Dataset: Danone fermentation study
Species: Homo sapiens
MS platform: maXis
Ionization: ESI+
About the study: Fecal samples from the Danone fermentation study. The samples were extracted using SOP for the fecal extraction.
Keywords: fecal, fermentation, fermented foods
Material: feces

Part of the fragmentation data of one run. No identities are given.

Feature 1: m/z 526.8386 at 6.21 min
```text
85.0999: 67.1
89.0578: 100.0
121.0646: 38.1
133.0848: 59.3
210.1155: 46.8
221.1400: 40.7
455.2649: 98.3
518.3300: 69.7
518.8264: 41.6
519.3340: 47.6
```

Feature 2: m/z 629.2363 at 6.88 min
```text
89.0603: 3.6
211.1392: 5.2
243.0963: 4.1
261.1100: 7.9
337.0983: 6.5
409.1193: 6.5
507.1978: 3.7
611.4639: 4.6
627.4103: 6.9
629.2347: 100.0
```

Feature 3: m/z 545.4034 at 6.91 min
```text
186.1267: 1.8
245.1421: 2.0
267.1262: 1.7
292.2974: 1.5
335.1945: 1.9
337.1066: 2.1
355.2120: 1.5
542.4276: 2.0
543.3667: 7.2
545.4018: 100.0
```

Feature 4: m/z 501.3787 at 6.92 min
```text
93.0728: 1.5
98.9885: 1.4
338.1135: 1.5
371.3163: 1.5
431.2642: 1.5
459.3140: 1.5
499.2538: 2.0
499.2958: 2.7
499.3729: 31.6
501.3754: 100.0
```

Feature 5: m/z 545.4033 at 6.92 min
```text
93.0665: 2.2
115.1573: 1.6
149.0666: 1.6
171.0319: 1.6
249.0769: 1.6
337.1055: 6.6
507.3692: 2.2
543.3239: 3.8
543.3756: 3.4
545.4034: 100.0
```

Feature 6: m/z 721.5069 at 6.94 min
```text
95.0846: 1.8
99.0849: 1.8
184.0758: 1.8
285.2221: 1.6
337.0566: 1.9
718.4372: 1.7
718.5517: 1.7
719.4464: 2.3
719.5073: 2.3
721.5090: 100.0
```

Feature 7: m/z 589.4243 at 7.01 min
```text
89.0590: 2.3
146.1028: 2.1
409.3470: 16.3
410.3535: 5.1
411.3745: 2.6
427.3633: 2.9
586.4681: 1.8
587.3807: 3.1
587.4255: 1.8
589.4303: 100.0
```

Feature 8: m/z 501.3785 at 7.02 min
```text
117.0899: 1.2
173.0217: 2.7
208.1827: 0.9
370.0228: 1.1
498.2758: 1.1
498.3630: 2.0
498.3852: 1.6
499.2793: 1.2
499.3766: 24.4
501.3758: 100.0
```

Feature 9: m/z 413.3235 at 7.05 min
```text
109.0672: 1.2
149.0606: 2.2
161.1337: 1.2
175.1134: 1.5
262.1628: 1.0
275.2783: 1.9
393.3524: 1.4
411.2653: 1.9
411.3615: 22.3
413.3235: 100.0
```

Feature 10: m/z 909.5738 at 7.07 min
```text
161.1280: 5.5
226.1707: 5.5
291.1955: 6.0
536.2908: 5.5
863.5791: 13.8
905.6270: 27.5
906.6146: 6.2
907.5455: 11.1
907.6125: 6.0
909.5803: 100.0
```

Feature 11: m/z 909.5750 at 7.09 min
```text
87.0451: 13.0
862.3243: 6.3
863.4159: 7.6
863.5776: 9.2
864.5712: 9.4
895.2353: 6.5
905.6207: 14.9
906.6192: 6.8
907.5510: 24.0
909.5790: 100.0
```

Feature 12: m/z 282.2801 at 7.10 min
```text
149.0700: 6.0
177.1008: 5.0
193.1597: 8.6
207.0903: 5.0
213.2106: 5.0
240.2670: 23.6
241.2729: 8.6
246.1420: 5.5
252.1279: 20.2
282.2776: 100.0
```

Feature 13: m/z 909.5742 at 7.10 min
```text
87.0433: 14.4
193.1309: 8.4
293.2243: 10.5
863.5647: 14.0
905.5421: 10.8
905.6345: 10.7
906.5598: 11.4
907.5131: 13.3
907.5735: 9.5
909.5750: 100.0
```

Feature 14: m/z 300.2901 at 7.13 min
```text
83.0845: 64.6
100.0779: 30.1
137.0709: 26.5
224.2413: 26.5
240.2355: 41.6
242.2985: 25.7
264.2008: 29.2
265.2496: 63.7
282.2831: 100.0
283.2748: 34.5
```

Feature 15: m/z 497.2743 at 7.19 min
```text
119.0873: 5.7
159.8459: 6.6
173.0237: 7.6
385.1431: 9.1
441.2101: 25.3
442.2179: 10.7
483.3707: 8.6
495.2527: 19.7
495.3394: 26.3
497.2748: 100.0
```

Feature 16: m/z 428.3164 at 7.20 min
```text
120.0801: 100.0
159.1115: 10.5
166.0870: 84.2
167.0903: 10.0
183.1210: 10.9
245.2266: 26.5
299.2278: 12.1
409.3405: 12.1
412.3368: 10.2
428.3138: 54.4
```

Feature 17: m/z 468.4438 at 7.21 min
```text
311.2952: 25.7
326.7356: 6.1
368.3610: 21.8
369.3594: 11.0
421.3224: 6.4
422.3457: 6.2
465.3396: 7.7
466.3407: 7.4
466.5486: 8.1
468.4407: 100.0
```

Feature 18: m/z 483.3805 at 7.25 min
```text
111.0814: 4.1
135.1204: 4.5
147.1158: 4.8
203.1325: 4.5
204.1338: 4.2
243.1300: 4.9
480.4079: 4.0
481.3331: 8.4
481.3703: 11.8
483.3787: 100.0
```

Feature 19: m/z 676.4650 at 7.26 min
```text
138.0930: 9.9
140.0703: 9.1
163.0783: 9.8
337.1027: 40.1
338.1097: 9.2
365.1377: 100.0
366.1400: 14.7
512.4310: 52.4
514.4154: 68.6
515.4187: 16.4
```

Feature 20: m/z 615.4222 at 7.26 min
```text
125.0922: 8.2
203.0541: 20.5
319.1431: 6.9
343.2242: 7.7
391.8662: 7.3
544.9270: 7.7
612.4788: 7.7
613.3943: 14.6
613.4732: 13.0
615.4307: 100.0
```

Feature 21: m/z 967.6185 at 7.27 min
```text
331.1441: 5.3
351.2281: 5.7
373.2769: 5.2
483.3836: 7.1
616.4292: 6.3
921.6254: 12.0
963.6598: 14.6
964.6799: 7.1
965.6409: 9.5
967.6154: 100.0
```

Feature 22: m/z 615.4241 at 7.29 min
```text
127.1159: 7.9
203.0495: 10.5
207.1110: 6.9
411.3697: 8.3
486.3207: 8.1
612.3515: 7.2
612.3999: 8.1
612.4897: 20.0
613.4240: 12.2
615.4250: 100.0
```

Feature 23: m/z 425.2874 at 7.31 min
```text
125.0948: 11.4
151.0688: 9.1
180.9611: 10.2
180.9777: 16.5
187.1397: 11.9
195.1190: 12.2
285.2555: 9.9
314.2100: 9.1
422.7565: 8.8
425.2848: 100.0
```

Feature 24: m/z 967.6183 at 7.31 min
```text
333.7315: 10.1
495.3564: 7.7
499.3842: 8.3
601.3167: 9.2
921.6218: 12.9
963.6535: 12.2
964.6893: 10.1
965.5812: 9.9
965.6171: 10.6
967.6143: 100.0
```

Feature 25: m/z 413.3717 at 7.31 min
```text
101.0689: 48.6
121.1112: 50.0
123.1175: 54.3
135.1177: 47.1
149.1348: 72.9
163.1473: 72.9
189.1611: 92.9
191.1814: 57.1
330.1317: 54.3
395.3646: 100.0
```

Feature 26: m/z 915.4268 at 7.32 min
```text
179.0681: 5.3
315.0981: 9.3
321.9281: 4.1
527.2380: 5.2
565.9550: 4.8
601.3109: 100.0
602.3156: 24.9
603.3134: 7.9
677.9738: 7.8
789.9869: 13.6
```

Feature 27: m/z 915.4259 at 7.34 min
```text
229.9228: 5.2
247.9338: 9.3
259.0371: 6.8
315.0949: 5.6
321.9281: 5.8
565.9614: 10.7
601.3120: 100.0
602.3163: 34.7
677.9712: 16.5
789.9949: 18.6
```

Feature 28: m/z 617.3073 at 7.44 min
```text
269.1454: 9.6
292.2018: 9.1
317.1755: 8.9
337.1052: 16.0
401.2873: 12.7
613.9108: 10.0
613.9396: 10.9
615.4007: 23.8
615.4469: 25.6
617.3063: 100.0
```

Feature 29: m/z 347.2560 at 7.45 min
```text
125.0974: 5.2
159.1773: 8.8
186.9043: 5.8
217.0455: 5.5
250.8748: 5.5
300.8813: 6.8
301.2104: 6.0
303.2440: 7.1
313.2186: 6.3
347.2540: 100.0
```

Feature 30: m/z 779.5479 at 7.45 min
```text
81.0707: 12.2
338.1121: 13.6
467.2791: 13.6
736.0259: 12.2
773.9930: 11.6
775.4813: 24.7
775.5998: 21.6
776.5159: 20.7
777.4708: 19.6
779.5497: 100.0
```

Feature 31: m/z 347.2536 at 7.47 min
```text
83.0866: 5.2
109.0971: 5.9
111.1212: 7.9
177.0499: 4.2
197.0119: 4.7
271.2599: 5.9
317.1754: 5.9
327.2660: 7.1
329.2547: 4.7
347.2546: 100.0
```

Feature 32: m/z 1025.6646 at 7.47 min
```text
87.0435: 7.3
261.1779: 5.0
499.3745: 4.6
533.4591: 5.2
545.3526: 4.4
979.6454: 4.6
984.8489: 4.4
1021.7073: 7.3
1022.7057: 5.7
1025.6616: 100.0
```

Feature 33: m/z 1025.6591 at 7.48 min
```text
87.0434: 8.8
198.0952: 5.3
498.3641: 6.0
499.3773: 6.9
551.3190: 31.5
629.9288: 6.1
979.6656: 8.9
1021.6980: 15.6
1023.6964: 6.8
1025.6573: 100.0
```

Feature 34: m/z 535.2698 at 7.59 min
```text
405.2033: 3.6
419.2147: 3.7
420.2256: 4.5
433.2010: 3.8
447.2155: 15.1
493.3298: 4.7
507.2791: 4.9
508.2842: 4.8
533.3641: 12.5
535.2707: 100.0
```

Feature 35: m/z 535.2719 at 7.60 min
```text
405.2063: 4.9
419.2226: 5.9
420.2254: 6.0
433.1972: 5.9
435.2599: 7.2
447.2254: 6.0
448.2198: 6.5
507.2830: 9.4
533.3708: 14.2
535.2723: 100.0
```

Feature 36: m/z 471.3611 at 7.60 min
```text
121.0986: 6.0
149.1308: 3.6
211.1776: 3.8
229.1927: 3.9
425.3437: 8.9
453.3361: 4.7
468.3734: 4.3
469.2921: 4.9
469.3422: 10.4
471.3662: 100.0
```

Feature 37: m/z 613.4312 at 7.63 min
```text
159.1153: 4.0
311.1937: 5.0
317.1726: 13.8
319.1938: 4.2
417.2098: 4.7
543.3167: 5.5
610.4232: 5.0
611.3964: 9.4
611.5949: 4.0
613.4294: 100.0
```

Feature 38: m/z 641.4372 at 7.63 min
```text
117.0932: 11.1
133.0845: 5.7
140.0684: 7.7
215.1465: 6.3
242.2865: 5.4
257.1427: 6.1
630.9424: 6.2
638.4496: 8.1
638.9506: 8.2
641.4336: 100.0
```

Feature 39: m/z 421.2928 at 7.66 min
```text
162.9792: 3.5
175.1525: 3.0
177.0948: 3.3
180.9894: 4.5
205.1292: 3.2
227.1377: 3.9
405.2951: 3.3
418.3376: 4.2
419.3203: 6.4
421.2903: 100.0
```

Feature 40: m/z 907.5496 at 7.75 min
```text
141.1600: 2.7
205.0546: 2.5
415.1844: 2.2
445.3201: 2.7
453.2919: 2.2
483.3812: 5.7
484.3833: 2.2
904.6006: 3.2
905.5386: 2.9
907.5508: 100.0
```

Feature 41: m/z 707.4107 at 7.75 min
```text
337.1034: 100.0
338.0884: 7.2
338.1130: 11.2
365.1332: 31.0
367.1541: 6.9
383.2830: 6.1
395.2919: 8.4
401.2825: 11.7
445.3168: 6.0
705.4824: 11.9
```

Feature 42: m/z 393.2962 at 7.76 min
```text
95.0892: 7.4
96.0525: 6.0
111.0398: 6.6
155.0154: 6.8
156.1131: 9.9
173.1308: 7.4
189.1667: 6.6
215.1774: 6.2
337.1033: 8.9
393.3014: 100.0
```

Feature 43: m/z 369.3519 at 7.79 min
```text
95.0911: 11.1
107.0832: 9.8
121.1083: 22.3
135.1225: 21.0
139.9903: 9.8
147.1167: 10.8
153.0864: 10.8
161.1337: 32.1
203.1822: 16.4
369.3554: 100.0
```

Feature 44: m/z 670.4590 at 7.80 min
```text
117.0903: 3.6
186.1256: 6.0
215.1423: 5.3
244.1674: 4.3
666.4570: 4.1
667.4466: 8.2
667.5119: 14.6
667.9929: 12.9
668.5008: 8.9
670.4587: 100.0
```

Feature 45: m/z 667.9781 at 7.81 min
```text
117.0908: 48.7
175.1313: 20.4
186.1207: 14.2
215.1460: 15.5
244.1728: 22.2
357.2659: 13.7
358.2635: 22.2
665.4395: 100.0
666.4400: 48.2
667.9766: 22.4
```

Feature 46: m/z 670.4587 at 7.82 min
```text
175.1325: 5.4
215.1487: 5.5
505.3344: 4.1
659.4822: 5.2
667.4317: 5.4
667.5169: 15.8
667.9745: 8.9
668.4462: 5.7
668.5181: 9.7
670.4582: 100.0
```

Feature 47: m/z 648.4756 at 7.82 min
```text
117.0899: 19.5
175.1323: 15.9
204.1558: 14.2
233.1785: 14.0
291.2227: 7.6
337.1050: 100.0
338.1066: 11.8
407.2981: 7.6
645.4179: 9.1
645.4658: 7.4
```

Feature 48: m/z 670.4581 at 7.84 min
```text
117.0889: 7.3
175.1342: 6.1
227.1279: 6.1
273.1852: 5.3
313.2059: 5.5
667.4003: 6.0
667.5072: 18.1
667.9812: 15.6
668.4807: 17.6
670.4573: 100.0
```

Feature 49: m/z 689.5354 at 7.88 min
```text
279.2308: 47.8
297.2448: 25.6
315.2548: 32.5
357.2809: 40.6
358.2807: 18.1
365.1230: 8.5
686.4775: 9.6
687.3329: 12.7
687.4191: 100.0
687.4902: 41.5
```

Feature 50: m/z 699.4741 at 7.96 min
```text
291.2297: 9.4
306.2740: 6.7
337.1037: 10.2
387.2503: 6.5
540.4656: 29.6
541.4672: 15.2
697.0008: 23.8
697.4625: 7.1
697.5076: 9.0
699.4771: 100.0
```

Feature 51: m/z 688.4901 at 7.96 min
```text
81.0326: 39.5
117.0910: 84.8
162.1176: 32.9
175.1341: 63.8
186.1246: 74.3
215.1417: 36.2
244.1688: 100.0
291.2178: 42.1
685.4805: 42.1
686.4721: 50.0
```

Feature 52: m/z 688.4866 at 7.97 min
```text
99.0813: 61.4
117.0900: 100.0
175.1328: 30.2
186.1259: 43.0
233.1732: 50.8
331.2217: 33.5
357.2850: 33.5
497.2762: 35.8
506.3356: 35.2
685.4911: 51.9
```

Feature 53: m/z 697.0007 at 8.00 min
```text
117.0900: 64.5
244.1660: 26.2
273.1880: 24.5
291.2163: 28.6
302.2120: 36.5
688.9996: 21.0
694.4636: 22.1
694.5511: 24.1
695.4635: 20.7
697.0031: 100.0
```

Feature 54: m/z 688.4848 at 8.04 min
```text
115.0777: 44.4
117.0920: 100.0
186.1245: 45.3
215.1472: 52.0
233.1753: 57.4
244.1711: 37.2
337.1118: 45.7
447.2939: 41.2
512.4803: 41.2
685.4523: 41.7
```

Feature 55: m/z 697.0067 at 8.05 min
```text
117.0920: 33.5
175.1353: 55.4
183.2216: 19.7
186.1232: 22.3
273.1848: 30.1
513.4681: 20.6
619.4156: 20.6
688.9994: 33.5
693.4615: 27.5
697.0005: 100.0
```

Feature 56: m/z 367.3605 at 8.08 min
```text
365.1348: 100.0
```

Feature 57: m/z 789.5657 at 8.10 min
```text
184.0732: 6.1
337.1056: 7.5
357.2779: 5.5
358.2834: 6.6
397.2666: 9.5
398.2761: 4.3
415.2843: 14.8
416.2881: 3.7
787.5991: 4.2
789.5630: 100.0
```

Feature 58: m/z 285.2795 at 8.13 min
```text
84.0810: 7.3
113.1340: 7.3
125.1318: 8.7
139.1094: 8.9
173.1585: 8.4
177.1606: 6.8
215.2055: 6.8
230.2265: 9.6
243.2377: 8.0
285.2787: 100.0
```

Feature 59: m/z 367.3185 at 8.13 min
```text
365.1383: 100.0
367.3176: 25.5
```

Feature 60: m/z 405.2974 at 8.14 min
```text
107.0774: 9.6
129.0167: 11.1
157.0031: 7.4
163.0766: 16.4
185.0808: 10.3
259.1491: 7.7
365.1720: 10.9
387.1162: 9.6
403.2883: 15.9
405.2954: 100.0
```

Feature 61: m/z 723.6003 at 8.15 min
```text
117.0933: 5.2
175.1333: 7.9
184.0747: 4.0
323.0887: 3.5
337.0966: 4.8
338.1125: 4.8
720.4739: 13.2
720.9471: 3.7
721.4766: 8.4
723.6020: 100.0
```

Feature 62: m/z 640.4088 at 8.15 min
```text
87.0422: 19.5
229.1387: 5.3
283.2526: 7.5
317.1732: 4.5
637.4404: 17.4
637.5961: 4.9
637.9330: 23.5
638.4241: 18.0
638.4904: 6.5
640.4078: 100.0
```

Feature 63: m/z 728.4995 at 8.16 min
```text
117.0920: 16.2
175.1323: 5.5
215.1412: 6.8
357.2788: 6.2
414.3003: 16.4
449.3181: 5.0
725.5991: 9.0
726.0235: 18.2
726.5142: 20.7
728.5029: 100.0
```

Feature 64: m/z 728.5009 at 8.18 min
```text
117.0899: 7.4
186.1229: 3.9
233.1745: 5.1
414.3092: 3.4
717.5198: 4.0
725.5284: 3.1
725.6125: 3.1
726.0209: 9.7
726.5258: 16.0
728.4986: 100.0
```

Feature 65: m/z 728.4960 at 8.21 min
```text
117.0926: 11.0
175.1330: 5.6
233.1752: 4.1
244.1721: 4.2
280.2680: 3.7
552.4968: 3.6
570.5141: 3.6
726.0219: 9.7
726.5273: 13.4
728.5000: 100.0
```

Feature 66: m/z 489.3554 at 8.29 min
```text
165.0870: 4.1
166.0502: 1.9
233.1153: 27.3
234.1190: 4.8
235.1289: 4.0
251.1225: 3.3
309.1926: 1.9
487.3001: 2.3
487.3755: 13.9
489.3549: 100.0
```

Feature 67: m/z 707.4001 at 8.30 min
```text
117.0907: 12.5
166.1274: 12.9
175.1331: 12.2
204.1525: 18.5
233.1740: 12.5
337.1059: 64.8
365.1346: 72.5
366.1381: 15.9
705.4623: 25.7
707.3956: 100.0
```

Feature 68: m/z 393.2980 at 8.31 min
```text
113.1321: 9.6
149.0238: 100.0
150.0264: 11.2
167.0359: 20.2
393.2980: 64.4
```

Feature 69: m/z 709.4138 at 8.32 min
```text
337.1072: 5.1
365.1347: 10.7
366.1382: 3.2
579.2764: 3.8
651.3452: 3.3
653.3478: 3.2
706.4942: 3.4
707.3996: 34.3
707.4667: 8.1
709.4153: 100.0
```

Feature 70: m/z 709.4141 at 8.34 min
```text
87.0445: 5.0
365.1327: 23.0
366.1411: 6.8
579.2885: 5.0
651.3338: 5.8
705.4517: 6.4
706.5089: 6.6
707.3980: 38.4
707.4764: 14.0
709.4127: 100.0
```

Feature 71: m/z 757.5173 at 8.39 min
```text
117.0903: 3.6
175.1334: 3.1
215.1456: 2.8
302.2067: 4.1
365.1346: 5.0
371.2403: 2.6
754.4921: 3.0
755.0481: 10.5
755.5530: 11.5
757.5211: 100.0
```

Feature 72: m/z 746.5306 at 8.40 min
```text
117.0909: 100.0
175.1322: 58.7
184.0761: 48.3
186.1226: 45.3
215.1446: 41.3
233.1759: 34.7
244.1666: 45.3
273.1899: 34.3
291.2186: 24.6
744.8461: 32.4
```

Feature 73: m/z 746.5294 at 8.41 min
```text
117.0913: 100.0
175.1323: 43.7
186.1255: 60.9
215.1460: 47.2
233.1763: 37.8
244.1673: 56.3
291.2192: 34.0
302.2109: 44.4
563.3754: 36.5
744.8464: 54.6
```

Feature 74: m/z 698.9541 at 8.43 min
```text
87.0441: 50.3
203.1269: 4.1
258.1648: 4.8
675.4386: 4.2
675.9412: 4.4
695.5294: 5.1
695.9792: 36.3
696.4736: 35.8
696.9824: 17.0
698.9553: 100.0
```

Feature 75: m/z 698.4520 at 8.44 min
```text
81.0314: 3.9
87.0443: 15.9
200.1211: 6.9
229.1458: 7.4
258.1580: 4.7
695.5072: 6.8
695.9748: 37.8
696.4804: 29.4
696.5466: 3.2
698.4510: 100.0
```

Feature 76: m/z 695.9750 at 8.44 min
```text
87.0445: 95.8
145.0872: 31.8
200.1168: 16.7
203.1271: 17.2
287.1832: 24.2
675.4370: 17.6
693.4601: 35.5
693.5087: 34.5
694.0062: 24.2
695.9700: 100.0
```

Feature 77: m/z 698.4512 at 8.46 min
```text
87.0442: 16.1
145.0844: 2.7
203.1304: 4.5
229.1439: 2.6
258.1644: 3.6
675.4457: 2.8
695.5161: 4.1
695.9717: 30.6
696.4751: 18.4
698.4491: 100.0
```

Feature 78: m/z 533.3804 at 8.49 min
```text
81.0691: 1.9
101.0711: 2.7
133.0877: 2.5
147.0408: 2.0
165.0955: 2.4
282.2833: 2.7
283.2858: 1.9
530.3590: 2.5
531.3667: 8.2
533.3834: 100.0
```

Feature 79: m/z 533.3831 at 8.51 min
```text
83.0833: 2.7
262.2517: 2.4
280.2686: 2.8
282.2806: 6.9
412.3502: 3.8
475.3709: 2.3
530.8489: 2.7
531.3041: 2.8
531.3746: 11.6
533.3823: 100.0
```

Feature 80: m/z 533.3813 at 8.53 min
```text
193.1247: 0.7
282.2701: 0.7
407.2897: 0.5
495.3957: 1.2
517.3871: 0.6
530.3557: 1.1
531.3692: 4.1
533.3819: 100.0
```

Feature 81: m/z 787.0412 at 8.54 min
```text
260.2376: 13.1
278.2479: 7.0
588.5354: 13.2
750.5912: 13.9
751.5859: 8.4
784.0626: 11.6
784.5576: 10.1
785.0607: 6.7
785.5195: 7.9
787.0414: 100.0
```

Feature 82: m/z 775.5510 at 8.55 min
```text
117.0914: 100.0
175.1326: 95.5
184.0728: 46.4
186.1232: 39.5
215.1471: 22.8
233.1759: 49.7
244.1677: 29.6
273.1862: 20.6
331.2294: 20.3
773.5624: 26.5
```

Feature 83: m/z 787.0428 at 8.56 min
```text
186.1254: 4.2
260.2400: 4.2
588.5423: 7.5
750.5842: 5.3
751.5990: 3.5
783.5861: 3.7
784.0652: 16.3
784.5659: 17.2
785.0711: 8.4
787.0427: 100.0
```

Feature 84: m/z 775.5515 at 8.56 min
```text
117.0916: 100.0
175.1326: 36.7
184.0743: 50.0
186.1242: 59.1
215.1458: 34.3
233.1761: 24.0
244.1689: 18.3
273.1891: 27.1
331.2379: 18.3
775.5410: 24.4
```

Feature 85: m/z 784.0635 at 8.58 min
```text
117.0917: 22.4
175.1320: 31.3
233.1728: 27.8
260.2355: 24.1
389.2437: 22.8
588.5389: 38.9
750.5926: 28.2
781.5927: 29.0
782.0865: 24.2
784.0636: 100.0
```

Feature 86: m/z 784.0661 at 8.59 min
```text
117.0920: 27.8
175.1309: 28.3
260.2379: 29.6
389.2576: 23.3
588.5414: 25.0
750.5977: 47.1
751.5944: 24.0
780.4570: 24.8
781.5773: 42.2
784.0637: 100.0
```

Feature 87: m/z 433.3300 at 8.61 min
```text
79.0561: 2.9
89.0586: 3.1
149.0570: 18.8
150.0597: 4.1
155.0677: 4.0
162.1419: 2.9
365.1422: 3.1
397.3448: 3.5
431.3080: 3.7
433.3288: 100.0
```

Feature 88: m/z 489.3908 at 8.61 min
```text
119.1008: 4.6
145.1022: 4.7
231.1209: 4.8
233.1521: 9.5
234.1622: 4.7
329.2424: 16.9
486.3495: 5.0
486.4220: 4.8
487.3402: 24.8
489.3902: 100.0
```

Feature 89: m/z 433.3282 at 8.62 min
```text
149.0549: 14.6
163.0730: 5.7
197.0151: 5.6
213.0076: 6.5
413.3516: 5.6
415.2710: 4.3
431.2699: 5.8
431.3167: 5.7
431.3737: 5.6
433.3296: 100.0
```

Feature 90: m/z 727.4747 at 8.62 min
```text
81.0296: 3.5
87.0433: 13.8
175.1272: 3.8
203.1251: 3.4
337.0999: 5.3
704.9799: 3.5
724.9973: 27.5
725.5007: 25.2
725.5792: 3.8
727.4710: 100.0
```

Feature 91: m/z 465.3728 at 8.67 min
```text
81.0691: 3.0
119.0816: 3.2
133.1020: 3.3
149.0263: 3.5
151.1046: 3.1
177.1150: 3.5
224.1007: 3.3
462.3426: 3.9
463.2555: 3.0
465.3676: 100.0
```

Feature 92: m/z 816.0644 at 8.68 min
```text
117.0854: 4.9
175.1330: 5.6
233.1762: 6.2
351.2250: 5.3
795.5461: 5.5
813.0829: 17.8
813.5878: 27.1
814.0795: 11.3
814.5425: 4.8
816.0657: 100.0
```

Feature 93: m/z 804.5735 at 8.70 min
```text
117.0911: 100.0
175.1332: 75.0
186.1231: 37.0
215.1468: 25.6
233.1723: 20.1
244.1639: 49.5
273.1864: 19.4
407.3026: 19.2
801.5513: 25.8
804.5644: 21.8
```

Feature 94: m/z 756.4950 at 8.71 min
```text
87.0436: 15.4
101.0941: 4.0
337.1041: 42.3
365.1383: 3.9
733.4951: 7.5
733.9897: 4.5
753.5632: 5.7
754.0196: 34.4
754.5138: 28.1
756.4954: 100.0
```

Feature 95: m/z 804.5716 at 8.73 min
```text
87.0433: 29.2
115.0777: 25.1
117.0902: 100.0
175.1342: 52.9
215.1484: 30.9
233.1741: 62.3
244.1648: 44.6
273.1902: 33.5
291.2160: 27.7
355.0305: 33.1
```

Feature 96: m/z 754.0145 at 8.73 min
```text
87.0443: 58.4
258.1649: 9.4
261.1728: 8.9
337.1041: 54.0
338.1089: 7.6
733.4869: 14.3
750.5599: 14.9
751.5453: 33.3
752.0485: 12.2
754.0162: 100.0
```

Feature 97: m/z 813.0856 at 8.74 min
```text
117.0904: 33.8
175.1340: 26.9
186.1234: 19.9
215.1461: 13.0
337.1058: 13.2
365.1377: 14.7
499.3817: 13.5
505.3314: 13.3
810.6034: 16.1
813.0824: 100.0
```

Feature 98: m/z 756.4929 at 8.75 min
```text
87.0444: 12.9
200.1202: 3.9
337.1059: 19.0
338.1103: 5.4
365.1385: 2.9
598.5330: 2.9
733.4951: 3.1
754.0170: 31.1
754.5187: 37.0
756.4940: 100.0
```

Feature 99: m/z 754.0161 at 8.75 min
```text
87.0441: 77.6
203.1312: 16.8
287.1837: 19.0
337.1057: 100.0
338.1107: 32.9
733.4981: 22.8
750.5549: 25.6
751.5670: 43.4
752.0466: 16.4
754.0179: 88.0
```

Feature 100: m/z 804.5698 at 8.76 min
```text
115.0764: 27.0
117.0901: 100.0
175.1338: 86.2
186.1263: 32.7
215.1460: 37.8
233.1748: 41.8
244.1669: 42.3
505.3369: 34.2
679.4599: 25.9
801.5568: 23.8
```
